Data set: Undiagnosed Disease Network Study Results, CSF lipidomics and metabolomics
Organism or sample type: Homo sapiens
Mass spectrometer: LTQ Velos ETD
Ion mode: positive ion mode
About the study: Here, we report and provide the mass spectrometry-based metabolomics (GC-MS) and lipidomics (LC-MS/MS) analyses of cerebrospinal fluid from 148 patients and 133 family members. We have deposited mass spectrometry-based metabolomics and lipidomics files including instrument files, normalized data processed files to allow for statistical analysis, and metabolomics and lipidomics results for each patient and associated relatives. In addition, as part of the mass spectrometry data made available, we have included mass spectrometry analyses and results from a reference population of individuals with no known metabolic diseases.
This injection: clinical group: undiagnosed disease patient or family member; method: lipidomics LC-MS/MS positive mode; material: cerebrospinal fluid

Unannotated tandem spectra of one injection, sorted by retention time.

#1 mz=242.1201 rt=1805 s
98.1051,13.2
115.1177,4.9
122.1338,4.5
128.1225,6.0
137.0287,4.1
138.0703,8.3
156.0992,4.8
169.0605,32.5
180.0994,6.2
182.0809,100.0
183.0393,9.4
184.0384,9.7
185.1356,5.9
195.1514,4.1
196.1732,5.9
198.0608,5.4
200.0594,32.1
206.1939,9.7
210.0766,3.8
223.2214,10.0
224.0708,81.3
225.0828,35.0

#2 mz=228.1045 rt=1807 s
84.9942,20.0
110.0148,7.1
128.1363,10.5
138.0926,8.6
140.1538,7.8
156.1874,7.5
157.0917,7.2
168.0682,40.2
168.9763,20.8
169.9910,43.9
170.9933,8.5
171.8967,15.5
175.0812,9.3
182.0940,11.2
184.1604,8.7
186.0514,34.3
186.9804,19.2
192.0953,47.8
193.1369,80.7
200.1384,22.5
210.0740,100.0
211.1087,67.2

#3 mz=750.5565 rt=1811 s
458.4196,15.0
460.4062,20.3
601.6411,14.4
604.4492,15.0
614.2714,49.1
620.4681,32.9
662.5582,14.9
663.4865,45.6
664.6196,31.6
665.4452,53.7
687.4478,17.1
689.6863,29.9
690.5312,53.6
691.4137,19.1
692.4435,79.2
705.4672,38.9
715.6574,47.0
720.5438,18.0
731.6404,38.1
732.5589,100.0
733.5950,58.0
740.9387,17.1

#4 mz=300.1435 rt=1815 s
84.0936,2.2
128.8358,2.1
137.1001,9.5
142.0860,4.0
161.0868,2.6
170.9349,8.8
199.1050,3.1
205.1625,6.5
226.2361,4.9
235.1931,6.1
235.9248,8.6
239.9147,7.8
241.2039,9.1
245.0388,29.1
251.9427,5.6
254.1133,3.9
258.1117,2.3
264.0427,5.5
282.2020,75.2
283.0929,39.2
300.1460,100.0

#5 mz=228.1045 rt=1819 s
80.9371,5.1
97.1265,5.4
99.1010,11.7
109.1465,9.7
123.0493,10.1
124.1611,10.4
125.9172,10.6
138.0832,4.9
140.0685,8.1
156.1905,4.0
165.1376,9.6
168.1709,34.8
169.1347,32.0
170.0830,14.9
171.1947,4.3
186.0332,17.3
186.9894,17.9
192.1920,66.2
200.1450,9.3
210.2034,100.0
211.1448,90.1
224.1958,7.3

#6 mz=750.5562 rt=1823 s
463.2117,28.2
562.4071,18.6
614.0445,45.2
615.1438,36.1
620.3015,30.6
632.6721,26.0
660.7329,16.5
662.4607,23.9
663.4037,44.9
665.1271,38.0
665.8059,20.4
676.4783,17.4
689.8699,16.9
690.5637,55.8
691.3865,28.9
692.3001,47.2
706.5375,19.6
714.1344,22.5
715.5911,35.2
731.8688,64.9
732.7200,100.0
733.6459,59.1

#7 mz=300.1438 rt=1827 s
114.0017,10.5
123.0176,33.1
134.8259,6.9
168.0848,5.0
169.1717,7.4
171.0178,4.6
183.1198,18.0
198.0632,22.5
203.8636,6.5
208.0889,6.3
222.2008,5.2
226.0472,11.9
239.1099,3.9
240.0581,24.8
240.9110,3.1
245.1943,4.2
282.2445,100.0
283.2409,58.3

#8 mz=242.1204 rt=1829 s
98.1093,5.6
106.0055,5.8
107.8731,5.4
138.9707,12.4
142.0547,5.5
143.0693,9.0
156.0920,7.6
164.9933,5.5
169.0908,26.6
181.9983,100.0
183.0035,23.1
184.1006,9.2
196.1661,12.1
196.9502,3.8
200.0633,9.4
205.8103,13.7
207.1739,4.4
213.2624,6.0
214.1128,6.3
223.1949,5.0
224.1178,61.1
225.1074,33.7

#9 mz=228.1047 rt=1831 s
136.9100,3.1
139.0317,4.6
140.1767,3.5
141.9818,7.7
152.0987,14.3
155.1743,9.5
164.1917,2.9
168.0397,29.9
169.1937,26.0
170.1151,25.9
175.2126,14.8
183.2255,5.1
186.1759,15.1
187.0049,22.0
192.2221,31.7
193.1811,40.6
196.1638,5.8
200.2307,10.4
205.0611,3.6
210.1092,75.1
211.1965,100.0
226.1342,2.9

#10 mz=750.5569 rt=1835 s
504.2755,9.8
607.3353,10.7
613.6027,10.2
614.7545,28.9
620.4456,14.1
630.4185,9.6
634.3204,13.9
662.3373,14.7
663.3906,22.4
665.1033,30.5
687.4506,25.6
689.9630,13.9
690.5905,21.1
691.7257,14.2
692.4800,31.3
704.5363,12.1
706.5964,13.8
715.7076,9.7
720.8686,9.5
732.5300,63.5
733.6924,30.2
750.5493,100.0

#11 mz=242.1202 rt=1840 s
81.1032,4.6
98.1153,6.1
130.1214,4.2
135.9846,4.7
154.0544,4.1
164.1430,3.6
169.0249,23.7
182.0080,92.9
183.1144,18.3
184.0977,6.3
185.0369,4.1
195.1254,5.8
196.2294,12.6
197.1928,6.0
198.8352,7.6
200.2244,19.4
205.1975,6.2
207.2656,2.9
214.2480,2.8
224.2043,100.0
225.2220,32.8
226.2204,4.1

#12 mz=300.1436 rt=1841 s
109.1284,20.5
113.0968,10.7
123.0995,6.1
127.1035,20.5
135.1718,10.8
135.9717,18.9
137.1457,20.7
155.0071,51.2
200.1624,63.1
211.0196,11.5
223.2050,7.0
224.1196,15.9
226.2769,29.7
239.9875,16.1
241.0115,20.0
245.0050,98.5
257.0518,23.8
268.2728,23.6
282.1884,100.0
283.1919,44.7

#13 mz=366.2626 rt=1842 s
123.1073,9.4
182.9455,8.5
208.1508,7.6
209.0533,12.0
236.0540,9.1
247.0795,7.9
251.1327,8.6
253.1700,9.2
265.1994,13.4
279.0552,24.7
281.0919,11.6
292.0894,14.9
304.9789,12.1
306.1835,36.2
307.1118,21.5
308.1738,20.8
309.1863,14.6
324.0732,10.9
330.2325,17.0
331.0570,14.7
348.1587,100.0
349.2277,83.8

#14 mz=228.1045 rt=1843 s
88.0740,3.3
109.0694,4.5
115.0239,5.0
125.9992,10.7
133.0123,3.4
136.9220,4.2
140.0554,8.2
142.0624,10.6
167.8594,55.6
168.9951,18.0
170.0803,44.5
172.1066,4.1
175.1393,33.5
182.0832,18.2
183.9667,3.5
186.0794,33.3
186.9422,21.7
192.1180,62.2
193.1557,43.5
200.1131,18.9
210.0919,87.3
211.1374,100.0

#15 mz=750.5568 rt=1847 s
433.2812,9.6
478.4344,10.3
529.1721,11.9
559.3179,10.1
576.4323,10.1
592.3093,16.9
607.4039,13.3
614.2227,9.8
615.1324,19.6
633.5029,11.5
663.4232,34.0
665.3416,45.6
666.0240,11.0
676.5308,11.1
690.2386,36.0
691.0989,16.2
692.3428,28.3
704.4781,10.7
718.5275,10.9
731.7352,14.6
732.5205,100.0
733.5378,18.6

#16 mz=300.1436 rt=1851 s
106.0302,20.1
113.9803,33.3
128.0969,3.1
157.9588,4.4
160.9852,17.3
163.1279,12.7
180.1018,5.2
209.9490,15.5
211.1544,19.1
218.9838,3.5
226.1280,31.0
237.1501,3.7
240.2051,31.2
245.0111,9.7
254.2737,5.2
258.2186,6.0
262.1119,4.0
268.2713,9.1
281.7306,31.9
283.2033,100.0

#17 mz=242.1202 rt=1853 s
81.0338,3.8
98.0938,18.8
101.0180,5.3
123.1242,4.7
124.9065,5.1
132.0273,5.6
138.1421,3.8
169.0353,29.2
172.9737,4.5
181.0679,7.4
182.0591,100.0
182.9549,30.2
184.1105,9.2
194.0504,3.9
196.2415,4.8
197.0091,18.8
198.1691,5.1
200.1159,16.5
214.1085,5.6
223.1918,6.8
224.1272,85.6
225.1816,31.5

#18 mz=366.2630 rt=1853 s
106.9639,42.3
202.0643,43.5
264.1852,51.3
279.1175,53.6
348.2159,100.0
348.2556,51.6
348.3262,43.4

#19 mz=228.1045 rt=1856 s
110.8466,6.3
125.0026,8.3
126.0253,4.9
127.0986,4.1
135.1077,4.7
140.0425,10.7
155.1847,4.7
165.2081,4.2
167.9704,38.4
169.0300,16.3
169.9967,36.1
171.1872,5.7
175.0570,19.9
182.1514,9.2
186.2116,27.3
187.0413,12.5
192.1599,41.4
198.1154,7.2
204.1323,7.0
209.1603,4.6
210.1061,100.0
211.1669,91.9

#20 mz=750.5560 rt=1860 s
547.5213,21.6
614.1996,74.4
615.0557,30.8
618.4462,34.2
633.5876,27.4
636.0651,22.4
663.6439,44.1
665.1635,74.2
667.7172,23.2
676.3644,24.3
689.7941,37.6
690.5636,88.5
691.3701,34.5
692.2789,90.1
693.2339,19.8
697.2991,29.4
714.1790,21.0
714.9579,19.8
715.5918,26.0
731.6519,62.0
732.5004,100.0
733.4614,63.8

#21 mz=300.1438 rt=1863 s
88.0797,4.6
114.0152,11.0
121.9633,15.7
123.1153,4.6
155.1624,3.8
165.1060,4.8
207.7781,36.7
214.1652,11.5
216.1981,8.2
226.1270,24.8
237.2866,17.0
238.2300,6.1
239.9679,21.1
240.8394,8.1
245.0737,13.3
258.2078,15.2
264.0275,15.6
265.1797,10.7
266.1268,15.8
282.2336,100.0
283.0592,41.7

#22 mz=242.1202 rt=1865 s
98.0602,12.9
106.0827,4.5
111.0801,12.7
112.1130,4.6
140.0961,4.1
142.0722,6.2
152.0647,7.0
154.0829,8.0
163.9934,6.6
169.1433,22.1
181.9758,100.0
183.0819,21.5
184.1645,8.7
196.2169,23.2
197.1230,6.2
198.0975,7.7
199.9690,16.6
205.9924,25.6
207.2454,4.4
215.1369,4.9
224.2071,81.5
225.1945,26.9

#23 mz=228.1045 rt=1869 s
111.0670,5.1
122.8579,11.6
125.0690,5.6
138.0517,7.5
139.9613,5.0
151.0461,7.5
152.9966,5.0
154.9484,10.2
167.9990,32.9
168.9899,30.5
170.0368,37.7
175.1312,15.3
182.1263,6.2
185.1870,16.3
186.1301,12.0
186.9599,37.3
192.1652,38.7
193.1486,50.7
200.1772,12.3
209.1366,5.0
210.0916,100.0
211.0942,84.7

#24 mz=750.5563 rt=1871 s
362.7704,19.6
604.1503,20.0
614.0774,23.1
615.0339,41.0
620.3116,29.3
663.4070,23.9
665.3372,38.6
676.4745,45.9
686.7512,23.6
690.2717,69.7
691.2128,36.8
692.2521,71.4
693.2108,38.7
705.4020,33.7
706.4828,17.5
714.3638,22.7
715.4218,30.5
716.4495,24.7
720.1861,33.9
731.6726,33.6
732.4634,100.0
733.4611,54.5

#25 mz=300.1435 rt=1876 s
105.9801,17.8
110.1164,42.5
121.0067,10.4
140.9674,9.7
159.0180,62.5
167.0437,42.5
192.9334,17.7
215.0926,32.2
222.2148,23.1
224.9137,18.6
240.2443,11.8
245.1115,63.7
257.1187,7.9
264.3237,27.6
265.1677,13.8
283.3438,100.0

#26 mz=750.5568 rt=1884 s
402.2135,15.6
418.0694,14.9
463.2123,18.3
487.2177,13.5
528.3718,13.8
591.4009,15.1
607.3992,14.0
614.1344,50.1
615.0550,24.8
619.3706,13.8
663.4651,30.4
665.2159,60.6
666.2555,16.3
676.5208,16.5
690.4982,59.5
691.4104,18.3
692.4174,67.6
714.6017,22.6
715.4523,27.3
731.4022,24.9
732.5574,100.0
733.5482,46.9

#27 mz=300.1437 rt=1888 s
97.0087,14.3
120.1585,17.9
124.1027,43.8
128.0691,18.4
167.1530,44.4
167.9877,22.5
211.2442,41.9
212.1362,71.4
213.1341,27.2
218.1472,13.1
229.9909,28.4
240.1514,100.0
240.9007,20.1
245.1583,55.1
252.1124,74.1
254.1254,25.8

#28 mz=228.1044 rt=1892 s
98.9734,7.1
110.1110,5.8
112.0299,6.1
127.1306,8.1
133.0053,6.5
137.9518,6.1
140.0947,9.5
150.9384,8.4
164.9986,12.3
168.0090,64.6
175.2083,10.0
182.0253,42.0
183.1228,8.2
186.1327,24.3
187.0256,17.2
193.1634,83.5
194.1439,7.5
199.1764,6.3
200.1634,5.7
205.0140,5.0
210.2173,100.0
211.1552,91.7

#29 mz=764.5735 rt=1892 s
102.1275,100.0
164.0937,5.9
176.1502,5.5
269.1344,8.9
288.8212,6.1
330.3017,5.6
462.2782,5.5
589.6035,8.4
626.1222,7.4
652.4606,6.9
717.8818,6.3
739.9619,7.1
746.5341,27.9

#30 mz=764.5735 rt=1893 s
491.8862,7.6
493.2643,9.1
574.5576,10.0
605.6151,7.4
616.1139,7.8
628.1308,11.7
629.1154,26.3
634.2727,11.8
648.6442,7.8
676.5887,7.4
679.3641,35.6
690.3215,7.3
704.3207,40.7
705.3198,10.8
706.2777,20.2
707.0984,14.6
729.6281,17.7
745.6329,8.5
746.4617,100.0
747.5414,35.7
748.5451,10.5
755.3793,10.1
